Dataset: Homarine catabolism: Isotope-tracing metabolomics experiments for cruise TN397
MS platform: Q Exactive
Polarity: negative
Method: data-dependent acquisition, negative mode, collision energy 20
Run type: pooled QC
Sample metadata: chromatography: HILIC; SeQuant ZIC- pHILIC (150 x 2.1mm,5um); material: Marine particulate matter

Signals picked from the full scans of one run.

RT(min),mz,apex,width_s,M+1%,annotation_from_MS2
0.81,61.017,7.1e5,4,-,
0.82,61.987,3.6e6,3,-,
0.86,82.040,1.3e6,12,-,
0.89,61.987,3.7e6,4,-,
0.92,135.944,7.8e5,48,4,
0.94,61.987,3.7e6,1,-,
0.95,61.987,3.4e6,1,-,
0.97,82.040,8.9e5,1,-,
1.00,82.040,9.8e5,4,-,
1.01,61.987,3.8e6,3,-,
1.01,135.944,7.8e5,10,-,
1.08,61.987,3.6e6,3,-,
1.10,81.045,8.7e5,14,5,
1.12,82.040,1.1e6,7,3,
1.12,61.987,3.6e6,3,-,
1.17,82.040,1.0e6,10,-,
1.19,61.987,3.8e6,8,-,
1.24,298.943,8.2e5,6,4,
1.28,61.987,3.2e6,1,-,
1.32,199.170,2.5e6,8,-,
1.34,61.987,3.3e6,4,-,
1.37,171.138,6.5e6,6,10,
1.37,223.020,1.3e6,4,7,
1.38,61.987,3.8e6,2,-,
1.39,62.996,4.2e6,499,-,
1.39,209.095,9.9e5,5,9,
1.42,157.123,4.1e7,5,10,
1.45,118.941,9.1e5,34,-,
1.45,61.987,3.9e6,6,-,
1.46,61.017,7.8e5,2,-,
1.46,143.107,1.6e7,5,9,
1.55,212.075,3.6e7,17,11,
1.55,61.987,3.6e6,9,-,
1.58,61.017,1.1e6,3,-,
1.59,129.091,3.8e6,5,-,
1.59,61.017,7.6e5,2,-,
1.65,207.012,9.4e5,5,12,
1.70,61.987,3.2e6,3,-,
1.75,149.060,7.1e5,5,-,
1.76,66.009,8.5e5,1,-,
1.77,115.075,7.3e6,5,7,
1.80,106.040,1.5e7,6,6,
1.80,83.024,6.1e6,1,3,
1.80,107.035,3.4e6,1,3,
1.80,109.040,3.0e6,1,5,
1.80,91.029,2.5e6,6,5,
1.80,82.040,2.2e6,1,3,
1.80,81.045,1.7e6,1,4,
1.80,68.013,1.5e6,1,-,
1.80,121.051,1.3e6,1,-,
1.80,66.009,1.3e6,1,-,
1.80,145.051,1.1e6,1,7,
1.80,124.051,1.0e6,1,-,
1.80,120.056,9.6e5,4,6,
1.80,131.035,8.8e5,1,-,
1.80,122.035,8.7e5,1,-,
1.80,136.051,8.3e5,1,-,
1.80,95.024,8.1e5,1,-,
1.80,110.035,7.8e5,1,-,
1.82,61.987,3.1e6,2,-,
1.82,159.084,1.5e6,8,8,
1.84,61.987,3.0e6,1,-,
1.87,61.987,3.0e6,2,-,
1.89,135.944,8.2e5,56,-,
1.90,61.987,2.8e6,1,-,
1.92,135.044,1.0e6,4,9,
1.98,61.017,7.5e5,1,-,
1.98,61.987,3.1e6,3,-,
2.01,61.017,8.0e5,1,-,
2.06,61.987,2.8e6,2,-,
2.10,101.060,1.3e6,6,6,
2.11,61.017,7.3e5,3,-,
2.13,135.944,7.7e5,8,-,
2.14,109.010,9.9e5,3,-,
2.19,135.944,8.1e5,10,-,
2.19,61.017,8.2e5,1,-,
2.22,91.021,1.0e7,4,-,
2.22,93.000,8.0e5,4,-,
2.22,74.990,7.4e5,4,-,
2.24,121.028,3.8e7,4,8,
2.24,209.045,1.0e6,4,-,
2.24,61.987,3.5e6,11,-,
2.26,107.035,2.7e6,1,4,
2.26,132.056,1.1e6,3,-,
2.26,120.056,8.9e5,3,-,
2.26,145.051,8.1e5,4,-,
2.28,178.027,1.2e6,2,19,
2.29,87.044,1.9e6,3,-,
2.30,85.028,1.1e6,3,4,
2.30,61.987,2.8e6,2,-,
2.35,61.017,8.1e5,1,-,
2.36,61.017,8.3e5,2,-,
2.36,61.987,2.8e6,3,-,
2.40,61.987,2.7e6,2,-,
2.49,61.987,2.8e6,2,-,
2.51,61.987,2.7e6,2,-,
2.51,61.017,7.7e5,2,-,
2.56,61.987,2.6e6,2,-,
2.58,61.987,2.6e6,2,-,
2.63,92.024,8.2e5,9,-,
2.65,61.987,2.6e6,5,-,
2.72,61.987,2.7e6,3,-,
2.76,61.987,2.7e6,3,-,
2.81,61.987,3.0e6,5,-,
2.86,81.045,7.6e5,12,4,
2.88,61.987,2.8e6,1,-,
2.95,61.987,2.7e6,8,-,
2.95,82.040,1.1e6,4,-,
2.95,107.043,7.1e5,4,-,
3.03,61.987,2.6e6,1,-,
3.06,132.056,9.1e5,8,-,
3.15,61.987,2.6e6,3,-,
3.21,132.056,7.2e5,1,-,
3.23,61.987,2.5e6,1,-,
3.35,61.987,2.4e6,3,-,
3.37,61.987,2.7e6,3,-,
3.44,61.987,2.3e6,4,-,
3.50,61.987,2.5e6,1,-,
3.54,61.987,2.4e6,1,-,
3.55,61.987,2.6e6,3,-,
3.60,61.987,2.6e6,1,-,
3.65,61.987,2.6e6,4,-,
3.71,61.987,2.8e6,2,-,
3.72,61.017,7.6e5,1,-,
3.73,61.987,2.8e6,1,-,
3.74,61.017,7.5e5,2,4,
3.77,82.040,1.1e6,6,-,
3.78,81.045,8.3e5,2,6,
3.99,61.017,9.2e5,2,-,
4.02,126.904,2.1e6,12,-,
4.08,132.056,8.9e5,5,-,
4.09,61.017,8.7e5,2,4,
4.14,61.987,5.3e7,14,0,
4.14,248.973,2.3e7,412,-,
4.29,82.040,1.1e6,5,-,
4.29,61.017,7.2e5,5,-,
4.31,61.017,1.0e6,2,-,
4.33,83.024,4.3e6,1,3,
4.33,107.035,3.7e6,1,4,
4.33,109.040,2.6e6,1,6,
4.33,82.040,2.4e6,1,3,
4.33,132.056,1.4e6,2,10,C7H6N3-
4.33,121.051,1.3e6,1,5,
4.33,145.051,1.1e6,1,6,
4.33,92.024,1.1e6,9,-,
4.33,120.056,1.1e6,2,5,
4.33,81.045,1.0e6,1,4,
4.33,124.051,9.2e5,1,5,
4.33,131.035,8.4e5,1,4,
4.33,134.035,8.1e5,1,-,
4.33,133.051,7.9e5,2,6,
4.33,107.043,7.7e5,3,10,
4.33,105.045,7.5e5,5,-,
4.33,118.040,7.4e5,1,5,
4.35,61.017,7.7e5,3,5,
4.36,71.013,2.6e6,24,-,
4.56,61.017,7.1e5,2,-,
4.58,106.040,1.5e7,4,-,
4.58,91.029,1.8e6,4,-,
4.58,82.040,1.5e6,5,-,
4.58,81.045,8.8e5,2,3,
4.58,120.056,8.0e5,6,-,
4.61,61.987,3.7e6,9,-,
4.61,91.029,1.6e6,2,-,
4.61,82.040,1.3e6,5,-,
4.61,65.013,1.2e6,46,-,
4.63,89.023,4.6e6,66,-,
4.65,91.029,1.2e6,5,-,
4.74,61.987,3.4e6,4,-,
4.79,91.029,1.1e6,5,-,
4.80,61.987,3.1e6,1,-,
4.81,91.029,1.3e6,1,-,
4.84,91.029,1.0e6,2,-,
4.85,61.987,3.3e6,3,-,
4.88,91.029,1.1e6,2,6,
4.90,91.029,1.3e6,3,-,
4.90,82.040,1.1e6,8,-,
4.95,91.029,1.2e6,1,-,
4.96,61.987,2.9e6,1,-,
4.97,91.029,1.4e6,1,-,
4.98,61.987,3.1e6,4,-,
5.04,91.029,1.0e6,4,-,
5.07,91.029,1.2e6,2,-,
5.08,61.987,3.1e6,3,-,
5.11,91.029,1.3e6,4,-,
5.11,82.040,1.2e6,12,-,
5.11,92.024,8.6e5,16,-,
5.12,132.056,8.5e5,17,-,
5.15,61.987,3.0e6,4,-,
5.16,134.046,1.5e6,28,4,
5.18,91.029,1.2e6,3,-,
5.19,135.944,1.1e6,240,-,
5.19,61.987,2.9e6,2,-,
5.20,91.029,1.3e6,3,-,
5.24,61.987,2.9e6,2,-,
5.24,82.040,1.0e6,4,-,
5.24,91.029,1.2e6,1,-,
5.26,82.040,1.0e6,2,-,
5.28,61.987,3.0e6,2,-,
5.28,91.029,1.1e6,2,-,
5.30,91.029,1.1e6,1,-,
5.36,61.987,2.7e6,1,-,
5.37,82.040,1.1e6,8,-,
5.42,61.987,2.8e6,7,-,
5.42,91.029,9.5e5,1,-,
5.47,82.040,1.1e6,4,-,
5.48,91.029,1.3e6,2,-,
5.49,61.987,2.9e6,4,-,
5.50,91.029,1.4e6,3,-,
5.50,81.045,7.1e5,8,5,
5.56,91.029,1.1e6,3,-,
5.59,82.040,9.7e5,1,-,
5.60,61.987,2.9e6,5,-,
5.63,61.987,2.6e6,1,-,
5.66,82.040,1.0e6,8,-,
5.67,61.987,2.6e6,2,-,
5.69,92.024,8.6e5,22,-,
5.82,61.987,2.8e6,3,-,
5.83,82.040,1.2e6,11,-,
5.83,121.051,7.4e5,1,5,
5.90,61.987,2.8e6,8,-,
5.95,82.040,1.0e6,6,-,
6.02,92.024,9.4e5,27,-,
6.07,61.987,2.9e6,4,-,
6.08,82.040,1.0e6,4,-,
6.13,61.987,2.9e6,2,-,
6.13,82.040,9.4e5,10,-,
6.17,61.987,3.2e6,3,-,
6.29,61.987,2.8e6,6,-,
6.31,139.058,8.3e5,21,9,
6.37,61.987,3.0e6,5,-,
6.40,107.035,5.3e6,1,4,
6.40,109.040,3.0e6,1,5,
6.40,91.029,2.3e6,5,5,
6.40,82.040,2.2e6,1,-,
6.40,132.056,1.8e6,1,7,
6.40,121.051,1.6e6,1,-,
6.40,120.056,1.3e6,1,5,
6.40,145.051,1.2e6,1,6,
6.40,131.035,1.1e6,1,7,
6.40,134.035,1.0e6,1,-,
6.40,133.051,9.5e5,1,-,
6.40,118.040,9.5e5,1,-,
6.40,105.045,7.2e5,5,-,
6.42,124.990,1.9e7,6,2,
6.44,107.035,3.1e6,2,4,
6.44,121.051,1.1e6,2,7,
6.55,61.987,3.3e6,7,-,
6.55,107.035,3.1e6,1,4,
6.55,82.040,1.9e6,3,-,
6.55,121.051,9.6e5,1,5,
6.55,61.017,8.8e5,3,4,
6.55,66.009,8.2e5,1,-,
6.59,128.034,4.7e6,19,6,
6.60,61.987,2.8e6,3,-,
6.60,82.040,1.2e6,9,-,
6.63,61.987,2.4e6,1,-,
6.70,61.987,2.8e6,4,-,
6.73,61.987,2.7e6,2,-,
6.76,61.987,2.4e6,2,-,
6.77,82.040,9.9e5,5,-,
6.84,61.987,3.3e6,6,-,
6.84,82.040,1.7e6,2,-,
6.84,107.035,3.4e6,2,4,
6.84,109.040,1.7e6,3,8,
6.84,121.051,1.0e6,2,6,
6.84,132.056,9.7e5,3,7,
6.90,61.987,2.6e6,1,-,
6.92,82.040,9.1e5,2,-,
6.94,61.987,2.4e6,4,-,
6.99,61.987,2.6e6,3,-,
7.02,212.075,3.3e7,23,10,
7.02,61.987,2.8e6,1,-,
7.07,61.017,7.2e5,2,-,
7.07,61.987,2.8e6,3,-,
7.09,82.040,1.2e6,1,3,
7.09,61.017,1.1e6,5,-,
7.13,61.987,2.4e6,2,-,
7.15,75.008,1.9e6,11,-,
7.15,107.035,2.5e6,1,4,
7.15,61.987,2.5e6,1,-,
7.15,132.056,7.5e5,2,-,
7.17,61.987,2.4e6,6,-,
7.23,82.040,7.6e5,5,5,
7.24,107.035,1.8e6,2,5,
7.26,61.017,9.5e5,5,-,
7.32,107.035,1.1e6,3,3,
7.34,61.017,7.6e5,4,-,
7.35,61.017,8.0e5,1,-,
7.39,61.987,2.1e6,3,-,
7.39,166.054,2.1e6,373,-,
7.43,61.017,8.7e5,3,-,
7.50,61.017,7.8e5,4,-,
7.52,61.987,2.1e6,8,-,
7.52,83.024,1.5e6,5,-,
7.55,107.035,1.2e6,2,-,
7.60,61.987,2.0e6,9,-,
7.65,80.916,4.6e7,38,-,
7.65,78.918,3.8e7,37,-,
7.65,140.918,2.4e6,41,-,
7.65,142.916,2.4e6,41,-,
7.65,76.969,8.4e5,293,-,
7.71,83.024,1.4e6,8,4,
7.73,61.987,2.0e6,12,-,
7.76,135.944,1.3e6,110,-,
7.84,155.001,2.4e6,10,4,C3H7O5S-
7.84,61.017,7.1e5,4,-,
7.87,107.035,2.6e6,1,-,
7.87,83.024,2.6e6,1,4,
7.87,109.040,1.7e6,2,-,
7.87,82.040,1.7e6,1,-,
7.87,91.029,1.1e6,6,6,
7.87,121.051,9.9e5,1,-,
7.87,132.056,8.1e5,1,6,
7.95,61.987,1.7e6,3,-,
7.97,94.979,1.2e7,300,-,
7.99,61.987,1.7e6,2,-,
7.99,178.071,9.1e5,12,-,
8.04,61.987,1.6e6,5,-,
8.10,106.040,1.1e7,2,5,
8.10,107.035,8.6e6,1,3,
8.10,96.959,7.7e6,1,-,
8.10,83.024,4.7e6,2,3,
8.10,109.040,3.6e6,1,5,
8.10,82.040,3.1e6,1,-,
8.10,66.009,1.2e6,1,-,
8.10,92.024,1.0e6,2,2,
8.10,122.035,9.1e5,1,-,
8.10,81.045,7.8e5,2,-,
8.10,68.013,7.4e5,1,-,
8.11,91.029,2.6e6,2,5,
8.11,61.987,2.6e6,3,-,
8.11,121.051,2.4e6,1,-,
8.11,132.056,2.2e6,1,8,
8.11,145.051,1.8e6,1,-,C7H5N4-
8.11,131.035,1.4e6,1,-,C6H3N4-
8.11,120.056,1.4e6,1,-,
8.11,134.035,1.2e6,1,-,
8.11,133.051,1.1e6,1,-,
8.11,118.040,1.0e6,1,-,
8.11,148.051,9.0e5,1,-,C7H6N3O-
8.11,90.009,8.5e5,1,-,
8.11,105.045,7.6e5,1,-,
8.11,136.051,7.6e5,1,-,
8.11,163.062,7.4e5,1,-,
8.20,106.040,7.8e6,1,5,
8.20,107.035,4.7e6,1,5,
8.20,109.040,2.2e6,1,5,
8.20,132.056,1.8e6,1,8,
8.20,91.029,1.7e6,1,6,
8.20,121.051,1.6e6,1,-,
8.20,82.040,1.4e6,1,-,
8.20,145.051,1.1e6,1,-,
8.20,120.056,9.4e5,1,-,
8.20,131.035,9.0e5,1,-,
8.20,134.035,8.5e5,1,-,
8.20,133.051,8.5e5,1,-,
8.20,118.040,7.3e5,1,-,
8.28,107.035,5.1e6,1,4,
8.28,96.959,4.1e6,1,-,
8.28,109.040,2.4e6,1,4,
8.28,121.051,2.1e6,1,-,
8.28,82.040,1.9e6,1,-,
8.28,132.056,1.9e6,1,8,C7H6N3-
8.28,145.051,1.3e6,1,7,
8.28,131.035,9.6e5,1,-,
8.28,120.056,8.7e5,1,-,
8.28,133.051,8.0e5,1,-,
8.28,134.035,7.5e5,1,-,
8.28,118.040,7.2e5,1,-,
8.28,148.051,7.1e5,1,-,
8.32,106.040,9.9e6,1,5,
8.32,107.035,6.4e6,1,4,
8.32,96.959,5.9e6,1,-,
8.32,83.024,3.4e6,1,3,
8.32,109.040,2.9e6,1,6,
8.32,132.056,2.4e6,1,7,C7H6N3-
8.32,121.051,2.3e6,1,-,
8.32,82.040,2.2e6,1,2,
8.32,91.029,2.0e6,1,6,
8.32,61.987,1.9e6,12,-,
8.32,145.051,1.7e6,1,7,
8.32,131.035,1.2e6,1,-,
8.32,120.056,1.2e6,1,-,
8.32,133.051,1.1e6,1,-,
8.32,134.035,1.1e6,1,-,
8.32,118.040,9.3e5,1,-,
8.32,148.051,8.8e5,1,6,
8.32,92.024,8.3e5,2,-,
8.32,136.051,8.3e5,1,-,
8.32,122.035,8.1e5,1,-,
8.32,163.062,7.9e5,1,-,
8.35,107.035,2.2e6,1,-,
8.35,96.959,2.0e6,1,-,
8.35,132.056,9.1e5,1,-,
8.35,121.051,7.8e5,1,5,
8.41,61.987,1.3e6,4,-,
8.41,96.959,7.6e5,3,-,
8.46,107.035,3.1e6,1,4,
8.46,96.959,2.5e6,1,-,
